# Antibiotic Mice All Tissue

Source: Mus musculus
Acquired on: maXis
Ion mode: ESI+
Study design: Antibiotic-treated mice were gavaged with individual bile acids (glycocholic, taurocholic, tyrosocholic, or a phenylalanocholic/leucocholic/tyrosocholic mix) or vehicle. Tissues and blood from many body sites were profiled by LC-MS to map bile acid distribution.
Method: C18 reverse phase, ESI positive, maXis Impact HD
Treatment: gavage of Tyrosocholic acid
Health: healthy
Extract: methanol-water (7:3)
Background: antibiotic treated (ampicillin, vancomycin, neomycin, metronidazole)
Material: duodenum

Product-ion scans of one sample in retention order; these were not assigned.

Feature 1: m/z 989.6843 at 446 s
524.3674 100
525.3711 24
104.1057 13
184.0706 9
526.3721 8
546.3524 6
466.3203 4
547.3477 2
506.3545 2

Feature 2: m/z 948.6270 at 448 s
524.3715 100
525.3708 31
424.3468 28
184.0699 20
104.1027 16
546.3429 15
341.2958 12
524.3037 8
258.1128 8
375.2652 6
506.3553 5
697.1419 5
547.3547 5
105.0706 4

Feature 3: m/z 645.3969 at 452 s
469.3640 100
470.3668 30
199.0209 10
165.0896 8
645.4006 7
166.0891 5
188.0775 4
511.3775 4
462.2703 3
488.3029 3
136.0723 3
325.1147 3
362.2046 3
319.2318 3

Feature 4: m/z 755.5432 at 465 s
401.2646 100
402.2698 25
184.0726 17
377.2643 9
403.2744 2

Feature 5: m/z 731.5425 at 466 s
377.2647 100
184.0736 56
357.2336 20
401.2597 16
378.2659 7
247.0706 6
379.2672 6
352.1377 5

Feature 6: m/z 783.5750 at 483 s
403.2822 100
184.0736 80
404.2876 25
185.0750 7
405.2881 3
402.3013 3
402.2659 2

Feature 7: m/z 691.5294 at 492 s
184.0724 100
691.5240 27
185.0753 7
313.2706 5
239.2370 3
387.2002 3
461.2357 3
363.2920 3
405.2026 3
453.3009 2

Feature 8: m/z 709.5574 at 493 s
353.2665 100
379.2824 76
354.2705 20
380.2857 19
377.2659 5
381.2887 3

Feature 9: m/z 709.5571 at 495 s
353.2643 100
379.2787 77
354.2678 20
380.2832 14
184.0698 6
355.2695 4
351.2440 3
381.2800 2

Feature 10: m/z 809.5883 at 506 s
184.0726 100
146.9816 19
185.0762 14
86.0970 7
625.5284 4
603.5205 4
807.5583 4
807.6349 3
453.3021 3
427.2569 3
182.0960 3
349.2026 3
509.2894 3
397.7678 3

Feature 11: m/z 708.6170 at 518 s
184.0748 100
185.0746 20
186.0823 18
378.3010 8
239.9950 5
377.2384 5
393.2816 4
529.1402 4

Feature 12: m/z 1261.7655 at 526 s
366.1382 100
367.1458 18
204.0942 18
186.0804 4
186.0605 4
805.5483 3
804.5344 3
808.5947 3
205.0826 3
368.1346 3
222.1177 3
574.5609 2
529.2101 2
184.0765 2

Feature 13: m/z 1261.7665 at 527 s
366.1391 100
204.0889 22
367.1353 20
186.0730 11
368.1435 6
528.1854 4
572.5084 4
572.5413 4
366.0360 3
205.0877 3
187.0887 3
573.5392 2
368.0947 2

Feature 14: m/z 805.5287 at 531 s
184.0781 100
146.9844 46
621.5198 25
621.4254 22
622.5009 15
745.4945 15
599.5448 12
746.5139 11
745.4055 11
86.0987 8
185.0646 7
622.4321 7
599.4977 6
599.4651 6

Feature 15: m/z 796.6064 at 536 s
438.3015 100
184.0757 40
439.3106 38
439.2621 22
440.3129 13
381.3149 11
440.2885 11
437.1870 11
184.0493 11
381.2740 10
457.2086 8
159.1216 8
355.2734 7
147.9964 7

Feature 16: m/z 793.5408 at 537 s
184.0742 100
126.0194 15
186.0770 13
457.2194 11
338.2519 10
213.1620 9
339.2786 9
458.2443 9
185.0741 9
649.5009 8
650.5202 8
185.0471 8
457.1289 8
438.3028 8

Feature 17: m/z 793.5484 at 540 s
407.3156 100
184.0732 64
408.3135 45
185.0799 14
457.2268 13
649.5270 12
409.3254 8
651.5507 8
650.5415 6
186.0837 6
339.2855 6
109.1061 5
354.2668 5
462.2350 5

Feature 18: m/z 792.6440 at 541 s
184.0723 100
407.3122 70
408.3108 19
649.5276 17
457.2332 11
185.0612 10
337.2770 8
407.2545 7
409.3039 7
650.5330 7
408.2723 7
186.0799 6
788.6175 5
651.4449 5

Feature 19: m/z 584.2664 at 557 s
299.1368 100
300.1429 23
286.1313 23
227.1161 6
286.0981 5
287.1407 3
269.1083 3
271.1104 3
211.0909 2
301.1456 2
298.1361 2

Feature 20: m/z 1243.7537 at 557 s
366.1414 100
204.0867 20
367.1406 14
186.0801 9
782.5582 4
537.5204 4
168.0362 3
364.1238 3
783.5663 3
144.0565 3
595.1810 3
305.9466 3
555.5114 2

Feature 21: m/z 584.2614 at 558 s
299.1386 100
286.1298 26
300.1409 18
287.1358 4
269.1048 4
227.1145 3
271.1052 3

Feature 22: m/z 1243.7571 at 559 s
366.1389 100
204.0877 34
367.1426 22
368.1421 7
184.0710 5
186.0733 4
1226.7490 3
1225.7595 2

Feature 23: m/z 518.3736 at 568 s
361.1938 100
417.2543 29
362.1946 24
305.1306 22
418.2656 10
473.3268 10
249.0536 7
306.1388 7
98.9866 5

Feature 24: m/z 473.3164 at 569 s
361.1911 100
305.1272 95
249.0667 66
306.1307 34
362.1893 17
250.0697 11
173.0294 7
341.3090 5
418.2578 5
417.2482 3
114.0081 3
113.0019 3
201.9830 3
249.0033 3

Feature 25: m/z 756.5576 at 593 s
756.5582 100
184.0722 55
185.0748 4
337.2675 4
104.1058 3
355.0691 2
283.1011 2
86.0994 2
307.2642 2
186.0764 2
261.8338 2
341.3009 2
502.3457 2
636.5169 2

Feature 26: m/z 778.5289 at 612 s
184.0723 100
355.0703 21
356.0678 14
126.0228 14
480.2842 13
299.0625 11
223.0607 11
371.0977 9
341.0186 7
225.0433 7
429.0846 5
286.0055 5
283.0442 5
98.9883 5

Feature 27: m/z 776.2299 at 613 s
355.0690 100
223.0615 42
299.0603 38
359.0263 34
356.0650 34
371.1002 31
429.0862 20
357.0686 17
360.0263 14
224.0638 14
167.0533 13
430.0804 13
285.0060 13
300.0576 12

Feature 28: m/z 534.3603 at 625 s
282.2764 100
299.2992 13
264.2685 11
281.3031 7
281.2772 6
156.9856 5
254.2393 5
197.8904 5
233.2270 5
185.9266 5

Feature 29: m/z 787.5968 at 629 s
184.0724 100
337.2722 46
185.0709 13
335.2668 6
369.3292 5
338.1680 5
163.9969 5
338.2241 5
399.2452 5
142.9410 5
746.4046 4
485.3408 4
647.5106 4
140.0653 4

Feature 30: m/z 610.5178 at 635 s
264.2696 100
164.9173 17
265.2664 12
282.2775 11
264.2248 10
252.2751 7
283.2817 6
147.1152 6
184.1204 5
265.2440 5
167.0428 5
98.0133 5
209.9508 5
142.9353 4

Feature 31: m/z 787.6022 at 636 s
184.0723 100
337.2734 28
335.2643 16
185.0756 12
647.4946 8
171.1179 6
650.5172 6
342.7724 6
338.2765 5
98.9837 5
184.0222 5
222.8748 5
303.0336 5

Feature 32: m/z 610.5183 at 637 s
264.2663 100
265.2682 21
164.9192 17
282.2781 17
265.2311 7
283.2837 7
93.0730 7
91.0577 7
252.2543 6
268.8292 6
121.1005 6
266.2710 5
95.1060 5
147.1127 5

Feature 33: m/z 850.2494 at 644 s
371.1029 100
355.0705 99
299.0651 48
429.0931 43
357.0669 36
356.0774 35
445.1248 33
223.0626 29
341.0215 25
359.0264 24
300.0597 22
372.1063 22
281.0519 16
431.0902 16

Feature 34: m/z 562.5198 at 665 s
264.2658 100
265.2686 33
252.2664 18
264.2203 15
282.2822 14
176.0693 6
125.1409 5
503.4302 5
109.0944 4
267.0553 4

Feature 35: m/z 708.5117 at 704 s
551.3311 100
607.3959 89
495.2686 69
663.4543 60
608.3961 53
664.4792 30
552.3381 30
496.2787 29
607.3148 16
439.2105 13
164.9210 11
665.4819 11
497.2698 10
440.2159 9

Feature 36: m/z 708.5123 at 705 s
607.3969 100
551.3296 95
495.2701 67
663.4556 57
608.3945 49
552.3400 45
664.4573 36
496.2759 16
439.1968 14
609.4087 10
665.4468 7
496.1972 7
551.2019 6
553.3250 6

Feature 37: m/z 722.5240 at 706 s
685.4377 100
607.3942 14
551.3431 11
552.3237 8
495.2667 7
663.4283 6
663.4728 6
686.4435 5
496.2734 4
640.5064 4
315.0312 4
426.2306 3
496.2452 3
142.9403 3

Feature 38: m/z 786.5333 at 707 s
124.0850 100
184.0737 28
607.3875 19
495.2440 14
551.3232 13
122.0914 13
552.3395 13
663.4608 12
125.0838 11
222.8748 9
123.0898 9
125.0649 9
608.3997 7
553.3249 6

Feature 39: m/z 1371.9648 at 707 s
708.5120 100
709.5224 52
663.4560 34
710.4943 15
710.5286 13
664.4659 9
708.4398 8
711.5238 7
665.4379 6
508.9734 5

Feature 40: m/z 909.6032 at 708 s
247.1619 100
124.0880 27
248.1699 12
685.4379 12
685.4796 9
206.1331 6
558.6442 5

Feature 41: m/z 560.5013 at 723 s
560.4930 100
252.2434 5
111.0457 5

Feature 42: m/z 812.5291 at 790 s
184.0724 100
185.0765 28
207.9937 20
812.5200 16
207.9568 11
164.0211 10
627.5357 10
163.9947 9
337.2734 7
360.8627 7
481.2539 7
461.2151 7
148.9886 6
673.5407 6

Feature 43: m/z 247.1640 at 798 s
124.0865 100
148.0829 37
107.0524 15
125.0912 13
149.0862 9
165.1079 7
116.9509 6
230.8822 5
132.0754 4
148.9762 4
212.8811 4
149.9583 4
177.0763 4

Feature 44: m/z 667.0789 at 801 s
622.0350 100
621.9490 22
623.0353 13
622.9277 5
540.0161 4
477.9622 4
310.9707 4
313.7366 4
565.1223 3
576.6769 3
481.6691 3
621.8740 3
215.1388 3
494.3271 3

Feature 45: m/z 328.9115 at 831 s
226.8916 100
208.8757 28
172.8624 25
215.9022 18
208.8988 17
254.8805 15
213.8855 13
202.8715 12
198.8971 12
189.8711 11
197.8960 10
224.8933 10
200.8650 9
222.8578 9

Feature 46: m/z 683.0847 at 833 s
622.0303 100
623.0547 16
623.0187 13
624.0479 8
208.8803 6
547.4729 5
351.9496 5
472.7852 5
570.6443 5
246.8511 5
504.1386 5
621.9609 5
457.8246 5
388.9048 5
